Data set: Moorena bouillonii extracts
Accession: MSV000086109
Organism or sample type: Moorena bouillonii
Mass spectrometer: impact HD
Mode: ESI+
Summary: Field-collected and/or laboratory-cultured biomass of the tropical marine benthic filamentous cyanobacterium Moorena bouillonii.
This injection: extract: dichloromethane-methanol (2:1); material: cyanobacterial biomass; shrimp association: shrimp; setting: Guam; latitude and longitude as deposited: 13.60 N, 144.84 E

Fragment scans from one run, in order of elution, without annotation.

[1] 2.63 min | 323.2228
BEGIN PEAKS
[69.0354,2%]
[93.0392,2%]
[95.0555,1%]
[108.0163,2%]
[108.0529,6%]
[136.0513,81%]
[137.0548,8%]
[140.0825,2%]
[150.0680,2%]
[153.0797,9%]
[168.0808,100%]
[169.0844,9%]
[185.1090,19%]
[186.1117,2%]
END PEAKS

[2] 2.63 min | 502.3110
BEGIN PEAKS
[306.1928,1%]
[384.2805,1%]
[410.2624,1%]
[412.2723,1%]
[428.2727,1%]
[442.2882,11%]
[443.2922,2%]
[460.2999,1%]
[472.3006,1%]
[502.3109,100%]
END PEAKS

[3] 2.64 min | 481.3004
BEGIN PEAKS
[161.0745,2%]
[178.1025,7%]
[179.1053,1%]
[238.1285,4%]
[343.1904,11%]
[344.1937,3%]
[345.2060,11%]
[346.2092,2%]
[356.2500,1%]
[416.2740,2%]
[448.3016,2%]
[478.2913,1%]
[479.2857,3%]
[481.3002,100%]
END PEAKS

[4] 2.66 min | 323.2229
BEGIN PEAKS
[69.0360,1%]
[81.0376,1%]
[93.0399,3%]
[95.0552,2%]
[108.0164,2%]
[108.0528,6%]
[136.0512,78%]
[137.0550,7%]
[150.0688,2%]
[153.0798,7%]
[168.0809,100%]
[169.0840,10%]
[185.1089,16%]
[186.1119,1%]
END PEAKS

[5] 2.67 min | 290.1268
BEGIN PEAKS
[99.0149,58%]
[100.0188,3%]
[121.0380,2%]
[123.0542,1%]
[132.0561,3%]
[133.0635,1%]
[135.0563,2%]
[149.0608,7%]
[164.0856,100%]
[165.0888,10%]
END PEAKS

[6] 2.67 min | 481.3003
BEGIN PEAKS
[161.0746,1%]
[178.1028,4%]
[179.1050,1%]
[238.1286,2%]
[343.1904,10%]
[344.1941,2%]
[345.2061,14%]
[346.2094,3%]
[416.2743,1%]
[448.3011,1%]
[478.2912,1%]
[478.7942,1%]
[479.2855,3%]
[481.3003,100%]
END PEAKS

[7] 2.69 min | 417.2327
BEGIN PEAKS
[99.0149,20%]
[100.0183,1%]
[121.0387,3%]
[149.0605,1%]
[164.0857,100%]
[165.0891,12%]
[262.1300,3%]
[290.1267,11%]
[291.1300,2%]
END PEAKS

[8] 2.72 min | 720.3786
BEGIN PEAKS
[282.0771,5%]
[284.0752,2%]
[310.0736,4%]
[312.0708,1%]
[312.1107,4%]
[368.6672,4%]
[369.1689,2%]
[431.2404,5%]
[432.2433,1%]
[437.1790,4%]
[564.2820,2%]
[717.3685,2%]
[717.8704,2%]
[720.3787,100%]
END PEAKS

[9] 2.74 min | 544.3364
BEGIN PEAKS
[99.0149,23%]
[100.0184,1%]
[128.0817,4%]
[156.0797,7%]
[164.0856,100%]
[165.0890,12%]
[224.1484,16%]
[225.1518,2%]
[262.1306,7%]
[283.1891,2%]
[290.1270,50%]
[291.1305,9%]
[417.2324,4%]
[446.2961,2%]
END PEAKS

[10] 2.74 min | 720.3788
BEGIN PEAKS
[282.0776,3%]
[284.0748,1%]
[310.0737,2%]
[312.1103,4%]
[368.6671,3%]
[369.1685,1%]
[431.2409,4%]
[432.2439,1%]
[437.1789,2%]
[564.2809,1%]
[717.3713,2%]
[717.8708,2%]
[718.3708,1%]
[720.3787,100%]
END PEAKS

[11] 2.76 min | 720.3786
BEGIN PEAKS
[282.0775,1%]
[310.0742,1%]
[312.1105,5%]
[313.1146,1%]
[368.6673,3%]
[369.1693,1%]
[431.2402,5%]
[432.2437,1%]
[437.1790,1%]
[622.3392,1%]
[717.3696,1%]
[717.8705,1%]
[718.3714,1%]
[720.3793,100%]
END PEAKS

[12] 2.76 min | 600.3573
BEGIN PEAKS
[100.0832,4%]
[128.0816,98%]
[129.0851,8%]
[156.0797,100%]
[157.0834,10%]
[164.0855,21%]
[165.0892,3%]
[182.1700,4%]
[255.1927,3%]
[283.1897,22%]
[284.1919,4%]
[319.1912,3%]
[446.2956,19%]
[447.2987,4%]
END PEAKS

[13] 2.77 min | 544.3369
BEGIN PEAKS
[99.0149,23%]
[100.0186,1%]
[128.0816,5%]
[156.0800,6%]
[164.0858,100%]
[165.0892,11%]
[224.1487,14%]
[225.1521,2%]
[262.1306,7%]
[283.1895,2%]
[290.1270,49%]
[291.1305,9%]
[417.2323,4%]
[446.2965,1%]
END PEAKS

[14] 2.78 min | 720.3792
BEGIN PEAKS
[312.1107,5%]
[313.1131,1%]
[368.6669,2%]
[369.1685,1%]
[431.2405,5%]
[432.2433,1%]
[556.2562,1%]
[622.3415,1%]
[717.3702,1%]
[717.8708,1%]
[718.3722,1%]
[720.3787,100%]
END PEAKS

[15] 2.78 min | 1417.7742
BEGIN PEAKS
[720.3792,100%]
[721.3821,42%]
[722.3818,13%]
[723.3826,3%]
END PEAKS

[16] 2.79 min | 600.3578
BEGIN PEAKS
[100.0829,4%]
[128.0817,98%]
[129.0850,8%]
[156.0798,100%]
[157.0826,9%]
[164.0855,21%]
[182.1707,4%]
[224.1484,3%]
[255.1929,3%]
[283.1892,23%]
[284.1935,3%]
[319.1913,4%]
[446.2966,17%]
[447.2998,5%]
END PEAKS

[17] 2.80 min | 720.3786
BEGIN PEAKS
[291.1561,1%]
[312.1104,5%]
[313.1145,1%]
[368.6670,2%]
[369.1694,1%]
[431.2406,5%]
[432.2439,1%]
[556.2529,1%]
[622.3412,1%]
[717.3694,1%]
[717.8720,1%]
[720.3785,100%]
END PEAKS

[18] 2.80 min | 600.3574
BEGIN PEAKS
[100.0829,4%]
[128.0816,95%]
[129.0848,6%]
[156.0796,100%]
[157.0835,9%]
[164.0856,20%]
[182.1708,4%]
[224.1483,3%]
[255.1929,3%]
[283.1893,23%]
[284.1928,4%]
[319.1911,4%]
[446.2961,14%]
[447.2996,4%]
END PEAKS

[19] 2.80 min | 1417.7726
BEGIN PEAKS
[720.3787,100%]
[721.3818,41%]
[722.3814,13%]
[723.3823,3%]
END PEAKS

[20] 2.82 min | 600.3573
BEGIN PEAKS
[100.0829,3%]
[128.0814,100%]
[129.0851,8%]
[156.0795,98%]
[157.0832,9%]
[164.0850,21%]
[165.0886,3%]
[182.1712,4%]
[198.0387,3%]
[224.1484,3%]
[255.1929,3%]
[283.1891,20%]
[446.2970,15%]
[447.2999,3%]
END PEAKS

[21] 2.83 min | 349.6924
BEGIN PEAKS
[72.0109,2%]
[99.0149,55%]
[100.0187,3%]
[100.0830,5%]
[128.0816,100%]
[129.0848,7%]
[155.0415,2%]
[156.0796,43%]
[157.0825,3%]
[164.0856,46%]
[165.0886,5%]
[182.1713,2%]
[283.1887,5%]
[290.1265,2%]
END PEAKS

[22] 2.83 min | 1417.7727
BEGIN PEAKS
[720.3781,100%]
[721.3818,41%]
[722.3813,12%]
[723.3808,3%]
END PEAKS

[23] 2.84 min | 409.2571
BEGIN PEAKS
[99.0149,4%]
[100.0835,6%]
[111.0165,18%]
[128.0451,33%]
[128.0815,100%]
[129.0491,5%]
[129.0860,8%]
[155.0395,4%]
[156.0792,26%]
[183.0385,7%]
[247.0953,4%]
[312.2783,5%]
[342.2124,11%]
[407.3605,4%]
END PEAKS

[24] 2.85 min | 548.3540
BEGIN PEAKS
[164.0852,7%]
[165.0891,3%]
[290.1255,2%]
[306.1924,10%]
[348.2060,3%]
[400.2762,3%]
[416.3064,3%]
[428.2721,44%]
[429.2745,11%]
[460.2992,19%]
[461.3020,5%]
[516.3266,31%]
[517.3316,9%]
[548.3538,100%]
END PEAKS

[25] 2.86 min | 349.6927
BEGIN PEAKS
[72.0112,3%]
[99.0149,58%]
[100.0192,3%]
[100.0828,5%]
[128.0817,100%]
[129.0853,8%]
[155.0412,2%]
[156.0798,41%]
[157.0824,4%]
[164.0858,45%]
[165.0888,4%]
[224.1494,2%]
[283.1893,5%]
[290.1273,3%]
END PEAKS

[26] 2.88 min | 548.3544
BEGIN PEAKS
[164.0852,2%]
[306.1934,10%]
[307.1971,2%]
[348.2061,3%]
[400.2764,4%]
[416.3076,3%]
[428.2719,44%]
[429.2747,11%]
[430.2770,2%]
[460.2987,19%]
[461.3016,5%]
[516.3268,34%]
[517.3302,9%]
[548.3535,100%]
END PEAKS

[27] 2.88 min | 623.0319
BEGIN PEAKS
[289.9322,6%]
[331.9449,11%]
[351.9516,8%]
[393.9635,16%]
[413.9707,13%]
[415.9671,12%]
[455.9832,16%]
[457.9781,5%]
[475.9895,17%]
[477.9849,30%]
[540.0038,84%]
[541.0062,9%]
[558.0153,28%]
[623.0314,100%]
END PEAKS

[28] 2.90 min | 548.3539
BEGIN PEAKS
[164.0859,1%]
[306.1928,9%]
[348.2049,3%]
[400.2759,3%]
[416.3080,4%]
[428.2722,42%]
[429.2752,11%]
[430.2782,2%]
[460.2990,19%]
[461.3028,5%]
[516.3268,31%]
[517.3301,11%]
[518.3287,2%]
[548.3538,100%]
END PEAKS

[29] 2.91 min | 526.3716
BEGIN PEAKS
[161.0743,37%]
[178.1023,100%]
[179.0869,23%]
[196.1147,23%]
[205.1043,33%]
[210.1315,19%]
[266.1620,37%]
[356.2512,17%]
[374.2614,12%]
[444.3055,34%]
[445.3094,10%]
[476.3322,38%]
[477.3382,12%]
[494.3455,19%]
END PEAKS

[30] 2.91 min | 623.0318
BEGIN PEAKS
[289.9319,5%]
[331.9443,9%]
[351.9517,6%]
[393.9641,17%]
[413.9706,10%]
[415.9673,12%]
[455.9831,14%]
[457.9771,5%]
[475.9906,18%]
[477.9852,29%]
[540.0037,80%]
[541.0049,9%]
[558.0156,26%]
[623.0320,100%]
END PEAKS

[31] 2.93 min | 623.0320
BEGIN PEAKS
[289.9316,7%]
[331.9440,10%]
[351.9514,8%]
[393.9643,19%]
[413.9710,12%]
[415.9664,12%]
[455.9828,17%]
[457.9798,6%]
[475.9907,21%]
[477.9861,33%]
[540.0037,85%]
[541.0068,9%]
[558.0153,28%]
[623.0320,100%]
END PEAKS

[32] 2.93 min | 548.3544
BEGIN PEAKS
[205.1049,6%]
[306.1935,7%]
[359.1742,5%]
[400.2747,3%]
[416.3081,3%]
[428.2720,33%]
[429.2742,10%]
[460.3001,17%]
[461.3011,5%]
[516.3272,28%]
[517.3312,9%]
[545.3284,4%]
[546.3394,6%]
[548.3539,100%]
END PEAKS

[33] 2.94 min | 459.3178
BEGIN PEAKS
[95.0196,8%]
[109.0727,9%]
[136.0513,30%]
[153.0796,8%]
[168.0809,100%]
[169.0853,11%]
[185.1091,38%]
[186.1134,5%]
[319.1896,10%]
[321.2078,19%]
[323.2237,16%]
[345.2063,12%]
[457.2989,88%]
[459.3173,10%]
END PEAKS

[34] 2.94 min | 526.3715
BEGIN PEAKS
[105.0420,7%]
[133.0774,6%]
[159.0586,7%]
[161.0733,12%]
[178.1024,39%]
[179.0858,12%]
[196.1134,11%]
[205.1045,100%]
[206.1091,13%]
[210.1315,5%]
[266.1613,18%]
[356.2540,6%]
[444.3073,16%]
[476.3359,12%]
END PEAKS

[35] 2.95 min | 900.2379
BEGIN PEAKS
[457.3025,10%]
[790.2232,14%]
[791.2281,8%]
[804.2379,77%]
[805.2435,30%]
[806.2387,31%]
[807.2427,11%]
[840.2145,15%]
[842.2162,8%]
[864.2625,57%]
[865.2651,24%]
[866.2607,31%]
[867.2620,9%]
[900.2374,100%]
END PEAKS

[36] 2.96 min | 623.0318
BEGIN PEAKS
[289.9313,7%]
[331.9443,11%]
[351.9515,8%]
[393.9639,19%]
[413.9706,13%]
[415.9666,12%]
[455.9844,18%]
[457.9774,6%]
[475.9906,19%]
[477.9855,33%]
[540.0042,87%]
[541.0073,9%]
[558.0156,30%]
[623.0318,100%]
END PEAKS

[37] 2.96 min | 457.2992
BEGIN PEAKS
[105.0410,8%]
[136.0521,21%]
[153.0795,6%]
[168.0809,52%]
[169.0838,5%]
[185.1092,31%]
[319.1899,14%]
[321.2077,13%]
[323.2204,14%]
[345.2055,20%]
[420.3038,6%]
[455.2802,8%]
[455.3553,12%]
[457.2993,100%]
END PEAKS

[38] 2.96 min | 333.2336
BEGIN PEAKS
[99.0145,11%]
[105.0414,12%]
[128.0828,10%]
[133.0751,11%]
[145.0787,13%]
[147.0933,27%]
[157.0791,74%]
[171.0982,15%]
[173.1117,11%]
[179.1231,21%]
[199.1299,18%]
[255.1968,100%]
[256.2009,14%]
[333.2343,27%]
END PEAKS

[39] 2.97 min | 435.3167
BEGIN PEAKS
[105.0420,13%]
[136.0510,55%]
[137.0554,5%]
[153.0798,17%]
[168.0816,100%]
[169.0840,13%]
[185.1089,66%]
[186.1122,9%]
[297.2065,25%]
[323.2229,25%]
[400.2354,8%]
[417.1798,8%]
[433.2256,9%]
[433.2856,5%]
END PEAKS

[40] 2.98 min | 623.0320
BEGIN PEAKS
[289.9319,7%]
[331.9441,11%]
[351.9519,8%]
[353.9477,5%]
[393.9647,20%]
[413.9717,14%]
[415.9665,11%]
[455.9832,19%]
[475.9905,21%]
[477.9858,34%]
[540.0040,90%]
[541.0067,9%]
[558.0156,28%]
[623.0322,100%]
END PEAKS

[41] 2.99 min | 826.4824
BEGIN PEAKS
[116.0438,16%]
[142.0627,44%]
[199.1259,30%]
[229.1393,17%]
[270.1936,31%]
[359.1341,28%]
[383.2834,100%]
[384.2864,28%]
[444.1903,75%]
[445.1927,20%]
[468.3399,14%]
[557.2774,38%]
[558.2810,14%]
[826.4828,21%]
END PEAKS

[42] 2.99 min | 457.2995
BEGIN PEAKS
[105.0411,4%]
[136.0512,9%]
[153.0785,3%]
[168.0805,22%]
[169.0836,2%]
[185.1090,11%]
[319.1877,8%]
[321.2068,7%]
[323.2236,6%]
[345.2037,13%]
[346.2107,4%]
[455.2758,6%]
[455.3609,9%]
[457.2988,100%]
END PEAKS

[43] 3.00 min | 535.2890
BEGIN PEAKS
[100.0828,2%]
[121.0381,2%]
[168.0830,2%]
[276.1802,5%]
[381.3021,2%]
[390.1746,2%]
[390.2520,3%]
[408.1851,100%]
[409.1877,23%]
[410.1834,30%]
[411.1844,4%]
[533.2796,3%]
[533.3467,2%]
[535.2894,53%]
END PEAKS

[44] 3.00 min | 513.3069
BEGIN PEAKS
[100.0830,71%]
[105.0411,25%]
[146.0941,73%]
[147.0951,21%]
[177.1449,24%]
[187.1288,35%]
[205.1406,100%]
[236.1863,72%]
[254.1978,45%]
[381.3027,25%]
[388.2377,53%]
[495.2991,20%]
[511.2960,20%]
[513.3060,42%]
END PEAKS

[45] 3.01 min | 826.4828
BEGIN PEAKS
[116.0437,25%]
[142.0626,41%]
[199.1260,38%]
[229.1393,22%]
[270.1928,34%]
[331.1381,14%]
[359.1343,34%]
[383.2833,100%]
[384.2872,29%]
[444.1904,65%]
[445.1941,20%]
[468.3401,14%]
[557.2764,40%]
[826.4802,21%]
END PEAKS

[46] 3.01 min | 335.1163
BEGIN PEAKS
[105.0417,13%]
[143.0621,16%]
[145.0777,10%]
[147.0939,24%]
[157.0789,100%]
[158.0845,15%]
[159.0929,15%]
[171.0971,20%]
[179.1234,34%]
[199.1295,20%]
[255.1964,97%]
[256.2025,18%]
[301.2015,10%]
[333.2328,11%]
END PEAKS

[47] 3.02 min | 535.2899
BEGIN PEAKS
[105.0411,2%]
[168.0792,4%]
[185.1089,2%]
[276.1799,6%]
[309.2044,2%]
[344.2084,2%]
[390.2555,3%]
[403.2879,2%]
[408.1849,100%]
[409.1893,20%]
[410.1827,37%]
[411.1833,4%]
[533.2808,3%]
[535.2886,57%]
END PEAKS

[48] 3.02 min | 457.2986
BEGIN PEAKS
[105.0425,17%]
[136.0514,27%]
[153.0789,13%]
[164.0855,13%]
[168.0804,72%]
[169.0851,10%]
[185.1089,65%]
[321.2038,18%]
[323.2243,21%]
[345.2038,14%]
[454.3766,10%]
[455.2800,12%]
[455.3611,18%]
[457.2994,100%]
END PEAKS

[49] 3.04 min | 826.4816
BEGIN PEAKS
[116.0438,21%]
[142.0627,42%]
[199.1258,75%]
[229.1391,19%]
[270.1932,38%]
[359.1346,39%]
[383.2831,100%]
[384.2873,21%]
[444.1909,69%]
[445.1937,19%]
[468.3381,18%]
[557.2775,50%]
[558.2825,19%]
[826.4827,27%]
END PEAKS

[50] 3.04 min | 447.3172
BEGIN PEAKS
[105.0406,2%]
[108.0545,2%]
[136.0512,62%]
[137.0542,5%]
[153.0800,14%]
[168.0810,100%]
[169.0843,11%]
[185.1091,59%]
[186.1130,7%]
[277.1787,4%]
[291.1965,2%]
[309.2064,51%]
[310.2100,12%]
[444.2954,2%]
END PEAKS

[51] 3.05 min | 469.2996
BEGIN PEAKS
[105.0423,1%]
[121.0380,1%]
[142.0638,1%]
[143.0616,1%]
[156.0803,1%]
[164.0851,1%]
[218.1395,1%]
[331.1903,20%]
[332.1933,5%]
[345.2072,1%]
[365.2044,1%]
[366.2101,1%]
[402.2549,1%]
[469.2998,100%]
END PEAKS

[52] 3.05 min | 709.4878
BEGIN PEAKS
[99.0136,1%]
[164.0859,3%]
[262.1299,1%]
[290.1259,3%]
[335.1178,1%]
[348.2807,1%]
[545.2119,1%]
[689.1886,1%]
[690.1843,1%]
[706.1993,1%]
[706.3673,2%]
[707.1909,5%]
[707.3691,1%]
[709.4875,100%]
END PEAKS

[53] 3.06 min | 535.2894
BEGIN PEAKS
[136.0504,3%]
[143.0629,2%]
[168.0811,6%]
[185.1104,5%]
[276.1833,4%]
[309.2069,8%]
[390.2532,3%]
[408.1852,100%]
[409.1869,24%]
[410.1841,29%]
[411.1837,5%]
[533.2864,5%]
[533.3412,3%]
[535.2903,50%]
END PEAKS

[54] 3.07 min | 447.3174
BEGIN PEAKS
[108.0526,3%]
[136.0512,60%]
[137.0545,6%]
[153.0800,15%]
[168.0810,100%]
[169.0838,12%]
[185.1090,50%]
[186.1124,6%]
[277.1789,3%]
[290.2010,2%]
[291.1977,2%]
[309.2065,37%]
[310.2092,8%]
[323.2244,3%]
END PEAKS

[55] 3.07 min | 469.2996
BEGIN PEAKS
[100.0835,1%]
[105.0411,1%]
[121.0393,1%]
[142.0602,1%]
[168.0808,1%]
[315.1559,1%]
[331.1904,17%]
[332.1950,4%]
[345.2064,5%]
[346.2079,1%]
[365.2036,2%]
[400.2515,1%]
[467.2846,1%]
[469.2996,100%]
END PEAKS

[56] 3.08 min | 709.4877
BEGIN PEAKS
[99.0150,1%]
[164.0859,3%]
[290.1267,2%]
[409.2540,1%]
[586.3120,1%]
[706.3630,1%]
[707.1931,2%]
[707.3751,1%]
[709.4883,100%]
END PEAKS

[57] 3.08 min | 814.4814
BEGIN PEAKS
[116.0436,40%]
[128.0815,31%]
[156.0799,100%]
[182.0979,25%]
[213.1431,50%]
[270.1935,85%]
[331.1389,25%]
[359.1345,68%]
[371.2831,79%]
[430.1750,69%]
[444.1901,80%]
[456.3377,36%]
[571.2938,61%]
[814.4794,35%]
END PEAKS

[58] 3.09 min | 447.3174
BEGIN PEAKS
[108.0528,2%]
[136.0514,59%]
[137.0545,5%]
[153.0796,14%]
[168.0808,100%]
[169.0841,10%]
[185.1090,52%]
[186.1123,6%]
[277.1774,2%]
[291.1944,2%]
[309.2063,22%]
[310.2095,6%]
[323.2222,19%]
[324.2260,4%]
END PEAKS

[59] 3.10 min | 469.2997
BEGIN PEAKS
[100.0823,1%]
[121.0385,1%]
[168.0811,1%]
[218.1374,1%]
[315.1564,1%]
[331.1895,9%]
[332.1918,2%]
[345.2067,17%]
[346.2089,3%]
[381.2445,1%]
[394.2045,1%]
[467.2827,1%]
[469.2996,100%]
END PEAKS

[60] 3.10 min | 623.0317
BEGIN PEAKS
[289.9316,6%]
[331.9449,9%]
[351.9521,6%]
[393.9639,16%]
[413.9706,11%]
[415.9666,11%]
[455.9832,14%]
[475.9900,16%]
[477.9858,28%]
[540.0035,79%]
[541.0048,10%]
[558.0148,24%]
[607.2548,7%]
[623.0315,100%]
END PEAKS
